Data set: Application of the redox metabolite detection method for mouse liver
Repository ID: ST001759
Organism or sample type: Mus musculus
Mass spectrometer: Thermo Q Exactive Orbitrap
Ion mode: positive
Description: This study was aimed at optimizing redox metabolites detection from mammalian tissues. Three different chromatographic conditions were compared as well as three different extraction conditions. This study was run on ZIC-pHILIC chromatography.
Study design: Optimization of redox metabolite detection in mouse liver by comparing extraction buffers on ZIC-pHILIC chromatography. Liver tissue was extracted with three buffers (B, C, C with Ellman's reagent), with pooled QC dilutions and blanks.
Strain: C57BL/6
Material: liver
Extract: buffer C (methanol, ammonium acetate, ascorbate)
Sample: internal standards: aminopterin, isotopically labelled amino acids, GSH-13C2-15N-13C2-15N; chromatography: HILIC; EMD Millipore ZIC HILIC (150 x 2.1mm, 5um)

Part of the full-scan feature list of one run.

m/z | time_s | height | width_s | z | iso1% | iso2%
380.241 | 842 | 2.9e4 | 17 | - | - | -
358.980 | 842 | 2.6e4 | 10 | - | - | -
331.016 | 844 | 6.0e4 | 25 | - | - | -
331.165 | 844 | 4.6e4 | 12 | - | - | -
244.097 | 844 | 3.7e4 | 22 | - | - | -
138.091 | 844 | 2.8e4 | 36 | - | - | -
488.300 | 844 | 2.6e4 | 8 | - | - | -
535.265 | 844 | 2.6e4 | 14 | - | - | -
117.102 | 844 | 2.6e4 | 31 | - | - | -
129.102 | 845 | 2.2e5 | 21 | - | - | -
84.081 | 845 | 1.7e5 | 21 | - | - | -
933.521 | 845 | 8.7e4 | 21 | - | - | -
705.221 | 845 | 8.7e4 | 26 | - | - | -
148.110 | 845 | 6.1e4 | 22 | - | - | -
147.107 | 845 | 5.4e4 | 14 | - | - | -
403.305 | 845 | 3.0e4 | 11 | - | - | -
393.139 | 845 | 2.8e4 | 12 | - | - | -
231.069 | 847 | 2.0e5 | 25 | - | - | -
358.200 | 847 | 1.1e5 | 18 | - | - | -
267.113 | 847 | 1.1e5 | 25 | - | - | -
266.079 | 847 | 1.0e5 | 25 | - | - | -
226.086 | 847 | 1.0e5 | 21 | - | - | -
704.971 | 847 | 6.6e4 | 32 | - | - | -
769.240 | 847 | 5.8e4 | 26 | - | - | -
289.053 | 847 | 3.6e4 | 17 | - | - | -
115.112 | 847 | 3.1e4 | 333 | - | - | -
399.156 | 847 | 2.9e4 | 8 | - | - | -
232.169 | 847 | 2.6e4 | 22 | - | - | -
714.726 | 848 | 1.1e5 | 26 | - | - | -
359.164 | 848 | 8.0e4 | 17 | - | - | -
769.332 | 848 | 6.1e4 | 22 | - | - | -
265.045 | 848 | 5.0e4 | 22 | - | - | -
311.035 | 848 | 4.8e4 | 20 | - | - | -
353.147 | 848 | 4.1e4 | 17 | - | - | -
438.378 | 848 | 3.3e4 | 28 | - | - | -
421.321 | 848 | 3.1e4 | 327 | - | - | -
285.069 | 848 | 3.1e4 | 17 | - | - | -
350.326 | 848 | 3.0e4 | 9 | - | - | -
101.060 | 848 | 2.4e4 | 57 | - | - | -
155.127 | 850 | 1.4e5 | 22 | - | - | -
714.808 | 850 | 8.8e4 | 21 | - | - | -
225.052 | 850 | 8.4e4 | 26 | - | - | -
137.103 | 850 | 7.9e4 | 15 | - | - | -
291.024 | 850 | 5.1e4 | 20 | - | - | -
835.153 | 850 | 5.0e4 | 17 | - | - | -
251.135 | 850 | 4.3e4 | 19 | - | - | -
210.109 | 850 | 4.0e4 | 22 | - | - | -
130.091 | 850 | 3.3e4 | 9 | - | - | -
355.154 | 850 | 3.0e4 | 31 | - | - | -
322.295 | 850 | 2.9e4 | 17 | - | - | -
130.081 | 850 | 2.9e4 | 18 | - | - | -
127.075 | 850 | 2.5e4 | 23 | - | - | -
342.139 | 851 | 1.1e5 | 8 | - | - | -
705.138 | 851 | 8.9e4 | 31 | - | - | -
209.075 | 851 | 8.6e4 | 26 | - | - | -
714.559 | 851 | 8.4e4 | 20 | - | - | -
769.149 | 851 | 7.8e4 | 11 | - | - | -
191.103 | 851 | 7.3e4 | 19 | - | - | -
476.394 | 851 | 4.6e4 | 83 | - | - | -
247.178 | 851 | 4.2e4 | 26 | - | - | -
934.814 | 851 | 3.7e4 | 9 | - | - | -
385.028 | 851 | 3.7e4 | 18 | - | - | -
200.165 | 851 | 3.6e4 | 405 | - | - | -
337.033 | 851 | 3.3e4 | 19 | - | - | -
758.219 | 851 | 3.3e4 | 25 | - | - | -
90.055 | 851 | 3.1e4 | 22 | - | - | -
125.096 | 851 | 2.8e4 | 26 | - | - | -
207.051 | 851 | 2.7e4 | 14 | - | - | -
357.283 | 851 | 2.7e4 | 21 | - | - | -
755.852 | 853 | 8.7e4 | 11 | - | - | -
755.993 | 853 | 6.1e4 | 33 | - | - | -
779.609 | 853 | 4.4e4 | 22 | - | - | -
240.096 | 853 | 2.7e4 | 9 | - | - | -
246.168 | 853 | 2.4e4 | 12 | - | - | -
705.389 | 854 | 5.9e4 | 21 | - | - | -
192.080 | 854 | 4.1e4 | 19 | - | - | -
755.757 | 856 | 7.3e4 | 8 | - | - | -
721.495 | 856 | 6.9e4 | 15 | - | - | -
240.142 | 856 | 2.6e4 | 21 | - | - | -
933.286 | 857 | 1.0e5 | 30 | - | - | -
881.601 | 857 | 8.8e4 | 26 | - | - | -
268.163 | 857 | 4.8e4 | 24 | - | - | -
424.363 | 857 | 2.7e4 | 21 | - | - | -
755.804 | 859 | 9.6e4 | 24 | - | - | -
705.055 | 859 | 6.2e4 | 27 | - | - | -
794.642 | 859 | 5.7e4 | 9 | - | - | -
835.360 | 859 | 5.2e4 | 14 | - | - | -
150.027 | 859 | 3.8e4 | 52 | - | - | -
206.067 | 859 | 2.5e4 | 42 | - | - | -
933.640 | 860 | 9.8e4 | 6 | - | - | -
793.393 | 860 | 9.2e4 | 35 | - | - | -
933.404 | 860 | 8.1e4 | 30 | - | - | -
755.901 | 860 | 6.6e4 | 20 | - | - | -
755.660 | 860 | 6.0e4 | 17 | - | - | -
933.581 | 860 | 5.9e4 | 9 | 1 | 58 | -
256.263 | 860 | 3.4e4 | 68 | - | - | -
220.182 | 860 | 3.0e4 | 23 | - | - | -
793.595 | 862 | 8.8e4 | 11 | - | - | -
881.770 | 862 | 6.4e4 | 11 | - | - | -
933.522 | 862 | 6.2e4 | 15 | - | - | -
226.159 | 862 | 3.5e4 | 62 | - | - | -
358.980 | 862 | 3.3e4 | 21 | - | - | -
186.185 | 862 | 3.0e4 | 14 | - | - | -
705.305 | 863 | 7.7e4 | 33 | - | - | -
793.544 | 865 | 6.1e4 | 32 | - | - | -
664.461 | 865 | 3.0e4 | 57 | - | - | -
933.464 | 866 | 1.1e5 | 11 | - | - | -
172.097 | 866 | 2.7e4 | 24 | - | - | -
161.079 | 866 | 2.6e4 | 26 | - | - | -
139.075 | 866 | 2.6e4 | 57 | - | - | -
755.946 | 868 | 6.7e4 | 18 | - | - | -
835.311 | 868 | 6.3e4 | 15 | - | - | -
835.416 | 868 | 4.7e4 | 14 | - | - | -
239.932 | 868 | 2.8e4 | 33 | - | - | -
190.050 | 868 | 2.5e4 | 29 | - | - | -
721.631 | 869 | 2.8e4 | 14 | - | - | -
793.744 | 871 | 6.6e4 | 33 | - | - | -
218.984 | 871 | 3.7e4 | 119 | - | - | -
322.295 | 871 | 2.5e4 | 11 | - | - | -
364.121 | 872 | 1.6e5 | 9 | - | - | -
255.097 | 872 | 1.4e5 | 41 | - | - | -
147.076 | 872 | 1.2e5 | 8 | - | - | -
126.022 | 872 | 4.7e4 | 35 | - | - | -
934.874 | 872 | 3.3e4 | 20 | - | - | -
157.122 | 872 | 2.4e4 | 32 | - | - | -
755.709 | 874 | 7.3e4 | 11 | - | - | -
435.300 | 874 | 3.0e4 | 115 | - | - | -
232.169 | 874 | 2.7e4 | 86 | - | - | -
180.159 | 874 | 2.5e4 | 15 | - | - | -
82.014 | 875 | 3.3e4 | 203 | - | - | -
100.024 | 875 | 2.5e4 | 35 | - | - | -
835.257 | 878 | 6.7e4 | 18 | - | - | -
125.096 | 880 | 2.9e4 | 47 | - | - | -
140.959 | 880 | 2.5e4 | 54 | - | - | -
138.074 | 881 | 7.7e4 | 36 | - | - | -
90.055 | 881 | 3.7e4 | 69 | - | - | -
75.094 | 881 | 2.7e4 | 21 | - | - | -
488.300 | 881 | 2.7e4 | 27 | - | - | -
109.101 | 881 | 2.5e4 | 12 | - | - | -
933.227 | 883 | 7.6e4 | 12 | - | - | -
125.038 | 883 | 3.3e4 | 77 | - | - | -
107.070 | 883 | 2.9e4 | 108 | - | - | -
260.912 | 883 | 2.6e4 | 11 | - | - | -
118.069 | 883 | 2.4e4 | 11 | - | - | -
162.929 | 884 | 9.7e4 | 306 | - | - | -
236.897 | 884 | 4.9e4 | 148 | - | - | -
203.956 | 884 | 4.7e4 | 207 | - | - | -
150.027 | 884 | 3.1e4 | 32 | - | - | -
218.186 | 886 | 5.5e4 | 65 | - | - | -
186.912 | 886 | 3.6e4 | 164 | - | - | -
438.378 | 886 | 3.6e4 | 167 | - | - | -
148.060 | 886 | 3.0e4 | 36 | - | - | -
244.933 | 886 | 2.7e4 | 32 | - | - | -
146.081 | 886 | 2.6e4 | 9 | - | - | -
360.362 | 886 | 2.5e4 | 48 | - | - | -
132.077 | 887 | 1.0e5 | 23 | - | - | -
933.407 | 887 | 6.9e4 | 9 | - | - | -
137.046 | 887 | 6.8e4 | 48 | - | - | -
160.133 | 887 | 3.5e4 | 15 | - | - | -
545.460 | 887 | 3.1e4 | 42 | - | - | -
190.050 | 887 | 2.7e4 | 48 | - | - | -
140.972 | 887 | 2.7e4 | 20 | - | - | -
416.373 | 889 | 2.9e4 | 94 | - | - | -
166.098 | 889 | 2.8e4 | 20 | - | - | -
180.159 | 889 | 2.6e4 | 21 | - | - | -
933.463 | 890 | 7.9e4 | 9 | - | - | -
933.579 | 890 | 3.3e4 | 11 | - | - | -
758.220 | 892 | 4.7e4 | 15 | - | - | -
403.305 | 892 | 2.6e4 | 122 | - | - | -
288.074 | 893 | 2.9e4 | 14 | - | - | -
139.018 | 895 | 1.6e5 | 20 | - | - | -
158.118 | 895 | 3.9e4 | 59 | - | - | -
810.559 | 895 | 3.4e4 | 15 | - | - | -
364.121 | 896 | 1.2e5 | 30 | - | - | -
492.404 | 896 | 3.0e4 | 193 | - | - | -
238.180 | 896 | 2.9e4 | 14 | - | - | -
252.123 | 896 | 2.7e4 | 336 | - | - | -
415.211 | 896 | 2.4e4 | 69 | - | - | -
96.957 | 898 | 6.6e4 | 305 | - | - | -
118.068 | 898 | 2.4e4 | 15 | - | - | -
572.488 | 899 | 3.2e4 | 47 | - | - | -
174.001 | 901 | 3.1e4 | 23 | - | - | -
220.182 | 901 | 2.9e4 | 41 | - | - | -
933.464 | 902 | 6.5e4 | 9 | - | - | -
198.113 | 902 | 2.9e4 | 21 | - | - | -
287.221 | 902 | 2.7e4 | 23 | - | - | -
111.055 | 902 | 2.5e4 | 11 | - | - | -
139.018 | 904 | 1.6e5 | 9 | - | - | -
179.064 | 904 | 3.3e4 | 305 | - | - | -
194.175 | 904 | 2.4e4 | 21 | - | - | -
162.112 | 905 | 2.8e5 | 42 | - | - | -
204.123 | 905 | 2.7e5 | 42 | - | - | -
309.129 | 905 | 1.2e5 | 26 | - | - | -
348.070 | 905 | 8.9e4 | 21 | - | - | -
144.102 | 905 | 5.6e4 | 74 | - | - | -
319.150 | 905 | 5.4e4 | 17 | - | - | -
119.090 | 905 | 4.9e4 | 47 | - | - | -
380.241 | 905 | 3.4e4 | 100 | - | - | -
664.462 | 905 | 3.2e4 | 63 | - | - | -
332.999 | 905 | 3.1e4 | 63 | - | - | -
